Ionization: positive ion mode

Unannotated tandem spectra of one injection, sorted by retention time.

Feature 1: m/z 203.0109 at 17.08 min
- DOMINANT (>30%): 196.9685, 177.9544, 176.9893, 165.0260, 159.9691, 158.9597, 155.9857, 148.9927, 148.9763, 136.9534, 134.9740, 132.9950, 132.9750, 131.9735, 119.9511, 114.9564, 113.9632, 107.9495, 102.9496, 102.9439, 100.9708, 84.9585
- INTERMEDIATE (10-30%): 165.0555, 165.0349, 155.9700, 146.9590, 141.9628, 133.9896

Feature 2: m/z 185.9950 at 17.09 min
- DOMINANT (>30%): 148.9612, 131.9738, 116.9729, 114.9551
- INTERMEDIATE (10-30%): 181.9727, 179.9813, 176.9852, 173.9738, 161.9699, 159.9683, 148.9781, 145.9502, 141.9601, 135.9665, 134.9634, 132.9703, 130.9758, 119.9765, 118.9692, 117.9785, 116.9988, 115.9645, 114.9693, 113.9623, 104.9644, 104.9534, 102.9573, 90.9480

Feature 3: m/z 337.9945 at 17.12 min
- DOMINANT (>30%): 272.8534, 254.8897
- INTERMEDIATE (10-30%): 298.8581, 295.9040, 295.8804, 294.9063, 290.9534, 276.8786, 274.8536, 273.8540, 271.8431, 266.9307, 253.8827, 244.8630, 241.8772, 241.8727, 238.9114, 226.8877, 225.8903, 223.8945, 216.8578, 210.8823, 208.8836, 198.8518
- MINOR (<10%): 330.8148, 275.8596, 219.8767, 215.8916

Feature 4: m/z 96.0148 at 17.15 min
- DOMINANT (>30%): 89.9420, 88.7108, 87.0076, 86.1516, 84.8380, 82.3051

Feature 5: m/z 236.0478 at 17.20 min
- DOMINANT (>30%): 194.9984, 177.9821, 176.9848, 136.9530, 125.0025
- INTERMEDIATE (10-30%): 215.8989, 193.9858, 193.0335, 180.9762, 178.0151, 158.9683, 148.9905, 135.9680, 135.9503, 132.9939, 120.9613, 117.9580, 102.9463
- MINOR (<10%): 226.8891, 225.9274, 220.0390, 218.9368, 215.0066, 214.9639, 213.0045, 191.0017, 190.0437, 129.9948

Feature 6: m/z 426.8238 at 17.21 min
- DOMINANT (>30%): 403.8107, 403.8052, 354.8054, 336.8065, 330.8140, 301.8318, 301.8163, 301.8005, 226.8953, 215.8968
- INTERMEDIATE (10-30%): 403.8171, 399.8146, 398.8390, 382.7909, 339.8162, 338.8002, 314.8738, 314.8375, 303.8163, 301.8366, 298.8705, 289.8510, 287.8179, 229.9052, 227.8892, 222.9514, 195.8755, 149.0027

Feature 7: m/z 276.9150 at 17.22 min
- DOMINANT (>30%): 176.9845
- INTERMEDIATE (10-30%): 236.0337, 202.9996, 194.9958, 158.9742, 148.9873
- MINOR (<10%): 221.0102, 219.0303, 204.0049, 199.9990, 196.0017, 190.9994, 178.9963, 177.9876, 174.9876, 163.9763, 162.9701, 153.9564, 149.0261, 146.9727, 136.9535, 135.9462, 132.9950, 130.9798, 118.9428, 114.9836, 100.9685, 90.9476

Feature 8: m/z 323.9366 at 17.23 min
- DOMINANT (>30%): 282.8832, 258.8854, 251.8931, 226.8958, 215.9004, 199.8925, 197.8941
- INTERMEDIATE (10-30%): 313.8116, 293.9007, 280.8882, 280.8738, 276.8721, 272.8598, 270.8726, 253.9212, 253.8775, 252.9028, 252.8760, 249.9161, 247.9175, 240.8960, 240.8698, 227.8967, 213.8790, 203.9669, 189.9804, 129.9843, 97.0286

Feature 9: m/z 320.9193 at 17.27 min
- DOMINANT (>30%): 254.8881, 226.8938, 215.9023
- INTERMEDIATE (10-30%): 298.8763, 280.8675, 256.8864, 253.8822, 236.8859, 226.9187, 208.8830, 198.8998, 197.8901, 180.8888
- MINOR (<10%): 296.9292, 277.9018, 269.8701, 268.9241, 262.8897, 252.8710, 239.9178, 236.8967, 235.9041, 224.8979, 217.9006, 216.9010, 214.8915, 213.9137, 213.8821

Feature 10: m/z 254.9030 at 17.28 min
- DOMINANT (>30%): 205.9321, 174.9911, 156.9793
- INTERMEDIATE (10-30%): 247.9078, 246.9471, 232.9508, 231.9193, 226.8958, 224.9368, 222.0122, 213.9506, 208.9577, 208.8913, 203.9385, 198.0075, 191.1808, 187.9287, 183.9605, 183.9149, 182.9135, 171.0224, 165.0574, 159.9700, 152.9413, 133.0654, 131.9746, 113.9637, 113.1090

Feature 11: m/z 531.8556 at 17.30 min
- DOMINANT (>30%): 503.8843, 503.8444, 489.8184, 489.7990, 485.8323, 381.7950, 355.8042, 354.8129, 337.7972, 336.8026, 330.8207, 326.8187, 314.8786, 312.8185, 307.8661, 226.8935
- INTERMEDIATE (10-30%): 509.8106, 507.8182, 490.8305, 463.7097, 453.7752, 446.8009, 381.8151, 368.8195, 332.7993, 309.8244, 302.8115, 227.9915

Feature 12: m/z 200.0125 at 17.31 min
- DOMINANT (>30%): 177.9795, 176.9859, 159.9725, 148.9769, 146.9608, 141.9594, 131.9747
- INTERMEDIATE (10-30%): 163.9742, 162.9714, 160.9765, 160.9668, 150.9862, 146.9756, 144.9558, 136.9630, 136.9552, 132.9935, 130.9837, 130.9656, 124.9599, 118.9441, 117.9561, 113.9724, 113.9643, 100.9659, 99.9474, 96.9393, 89.9400

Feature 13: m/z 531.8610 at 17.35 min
- DOMINANT (>30%): 521.8589, 489.8041, 354.8168, 336.8034
- INTERMEDIATE (10-30%): 520.8594, 507.8211, 503.8224, 491.4435, 490.8024, 482.3840, 471.8119, 465.8160, 449.7614, 444.8034, 441.7061, 427.7742, 391.8470, 381.8017, 358.0340, 334.8466, 330.8155, 328.9232, 318.7911, 301.8138, 285.8200, 282.8914, 251.8911, 226.8926

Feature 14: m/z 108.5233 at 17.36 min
- DOMINANT (>30%): 106.0115, 99.9457, 96.0214, 96.0079, 90.9467, 87.0034
- INTERMEDIATE (10-30%): 102.9571, 100.9539, 97.9556, 97.0351, 97.0110, 91.9508, 88.0057, 87.0319, 86.0095, 84.8973

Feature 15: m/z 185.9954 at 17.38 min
- DOMINANT (>30%): 177.9804, 160.9718, 159.9971, 159.9719, 148.9609, 146.9633, 132.9690, 131.9767, 128.9497, 118.9672, 116.9711, 114.9627, 113.9654
- INTERMEDIATE (10-30%): 173.9718, 170.1127, 142.9952, 138.9890, 133.9728, 132.9965, 130.9408, 126.9618, 124.9328, 118.9391, 114.8741, 99.9520, 96.0799, 91.9464, 84.9396

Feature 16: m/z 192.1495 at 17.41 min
- DOMINANT (>30%): 135.0525, 135.0425, 133.0652, 107.0477, 79.0564
- INTERMEDIATE (10-30%): 174.0384, 163.0340, 159.9681, 154.9527, 137.0611, 136.0504, 133.0866, 131.9781, 123.9680, 121.0924, 105.0899, 105.0820, 105.0687, 103.0539, 91.0517
- MINOR (<10%): 156.1842, 100.8770, 71.9353

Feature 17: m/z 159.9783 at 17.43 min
- DOMINANT (>30%): 149.9829, 148.9652, 131.9739
- INTERMEDIATE (10-30%): 156.0063, 154.9660, 151.0107, 148.9858, 147.9748, 146.9728, 141.9573, 136.9590, 135.9450, 133.9516, 132.9884, 132.9683, 120.9594, 118.9491, 118.9391, 113.9620, 105.9674, 102.9789, 100.9693, 98.9825, 97.9526, 93.0713, 90.9480, 88.9720, 84.9537

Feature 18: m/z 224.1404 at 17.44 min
- DOMINANT (>30%): 165.0561, 121.0645, 119.0459, 93.0697, 91.0553
- INTERMEDIATE (10-30%): 215.9054, 214.9909, 203.9385, 197.9451, 196.9878, 187.9623, 184.9564, 183.9522, 168.0802, 167.9929, 166.0607, 160.9726, 138.9764, 115.9628, 114.9528, 105.0460, 102.0458, 100.9493, 92.0605, 82.0720
- MINOR (<10%): 165.0850, 155.9777, 88.9330

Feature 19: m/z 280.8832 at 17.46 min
- DOMINANT (>30%): 279.0936, 205.0160, 196.0010, 179.0010, 177.9881, 176.9891, 153.9563, 149.0226, 136.9538, 135.9488
- INTERMEDIATE (10-30%): 253.8790, 238.0519, 204.0033, 203.0016, 197.0096, 173.0574, 162.9683, 159.9695, 154.9615, 150.0301, 138.9574, 118.9432, 116.9655
- MINOR (<10%): 219.0564, 200.9982, 158.9735, 149.0502, 144.9632

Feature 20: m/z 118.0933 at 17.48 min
- DOMINANT (>30%): 116.0403, 113.9865, 113.9644, 112.9674, 108.0370, 103.0644, 100.9339, 99.9474, 88.9330
- INTERMEDIATE (10-30%): 115.9628, 107.0227, 105.0868, 91.9332, 91.0604, 90.9480, 88.9402, 72.9386

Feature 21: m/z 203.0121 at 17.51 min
- DOMINANT (>30%): 182.9839, 177.9798, 159.9706, 158.9713, 141.9583, 136.9515, 134.9748, 133.9647, 132.9992, 113.9669
- INTERMEDIATE (10-30%): 191.0263, 178.9784, 176.9883, 167.0003, 164.9591, 162.9681, 154.9622, 148.9906, 147.0266, 145.9909, 132.9691, 131.9774, 124.9585, 118.9641, 118.9508, 118.9391, 108.9699, 100.9662

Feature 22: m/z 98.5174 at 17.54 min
- DOMINANT (>30%): 96.5306, 96.5080, 91.5358, 90.9538, 88.9517, 87.1605, 72.9386
- INTERMEDIATE (10-30%): 70.2471

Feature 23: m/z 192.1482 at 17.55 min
- DOMINANT (>30%): 135.0454, 133.0641
- INTERMEDIATE (10-30%): 175.0152, 107.0503
- MINOR (<10%): 186.9542, 181.9727, 169.9330, 150.9787, 135.9254, 135.1501, 135.0719, 134.0136, 133.0760, 132.9683, 128.9653, 123.9663, 121.9733, 107.9607, 107.9511, 106.0714, 105.9627, 102.9168

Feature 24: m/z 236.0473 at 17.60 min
- DOMINANT (>30%): 176.9866
- INTERMEDIATE (10-30%): 213.8934, 199.9989, 194.9903, 193.0277, 178.9982, 177.9812, 174.9849, 158.9734, 153.9640, 153.9611, 153.9527, 152.9962, 136.9591, 135.9443, 125.0030, 118.9536, 100.9655
- MINOR (<10%): 225.8791, 219.0048, 193.0947, 184.9523, 163.9882, 162.9676, 158.9957, 151.9622, 135.9790, 107.0053

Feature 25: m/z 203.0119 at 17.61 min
- DOMINANT (>30%): 180.9837, 176.9934, 176.9856, 160.9697, 159.9816, 159.9696, 154.9621, 150.9589, 148.9752, 141.9617, 136.9529, 133.9905, 131.9727, 118.9802, 113.9627, 105.9354, 96.9354
- INTERMEDIATE (10-30%): 177.9538, 165.9890, 149.9834, 147.9692, 137.9856, 136.9643, 133.9799, 130.9618, 128.9514, 117.9811, 102.9882

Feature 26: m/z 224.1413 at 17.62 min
- DOMINANT (>30%): 166.0584, 165.0555, 155.9738, 121.0646, 94.0717, 93.0699, 91.0549
- INTERMEDIATE (10-30%): 222.1149, 204.9563, 200.9740, 168.9964, 168.9268, 163.0418, 161.9685, 160.9726, 159.9661, 149.0213, 120.0653, 119.0493, 118.9875, 116.9723, 114.9480, 114.0928, 105.0460, 97.0336, 89.0369, 77.0397
- MINOR (<10%): 136.9536

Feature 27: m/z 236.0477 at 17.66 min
- DOMINANT (>30%): 177.9793, 176.9928, 176.9836, 158.9700, 148.9895, 125.0014
- INTERMEDIATE (10-30%): 199.9999, 194.9955, 193.0288, 187.9371, 183.0191, 179.9999, 177.0125, 176.9725, 175.0221, 174.9950, 165.0476, 162.9669, 161.9861, 159.9700, 153.9547, 152.9943, 151.9603, 147.0248, 136.9528, 131.9829, 106.9920, 90.9480

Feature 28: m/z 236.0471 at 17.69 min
- DOMINANT (>30%): 176.9844
- INTERMEDIATE (10-30%): 208.0207, 194.9982, 194.0393, 175.9759, 175.0193, 158.9743, 153.9567, 153.0029, 144.9579, 136.9559
- MINOR (<10%): 195.0219, 194.9943, 193.0288, 191.0030, 180.9755, 174.9885, 170.9403, 159.0401, 158.9976, 152.9943, 135.9685, 133.9498, 132.9877, 125.9599, 117.0650, 115.0744, 97.0125

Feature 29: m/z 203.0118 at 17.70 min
- DOMINANT (>30%): 159.9705, 154.9641, 136.9575, 132.9793, 131.9745, 116.9492, 113.9647
- INTERMEDIATE (10-30%): 178.0131, 173.9779, 162.9695, 161.9900, 158.9744, 151.0107, 150.9543, 135.9557, 132.9943, 123.9646, 120.9560, 118.9842, 115.9563, 115.9381, 114.9857, 114.9529, 107.0876, 101.9608, 100.9693, 90.9480, 72.9386

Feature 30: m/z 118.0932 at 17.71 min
- DOMINANT (>30%): 113.9621
- INTERMEDIATE (10-30%): 111.9835, 106.9403, 99.9490, 96.0109, 88.9474
- MINOR (<10%): 112.0564
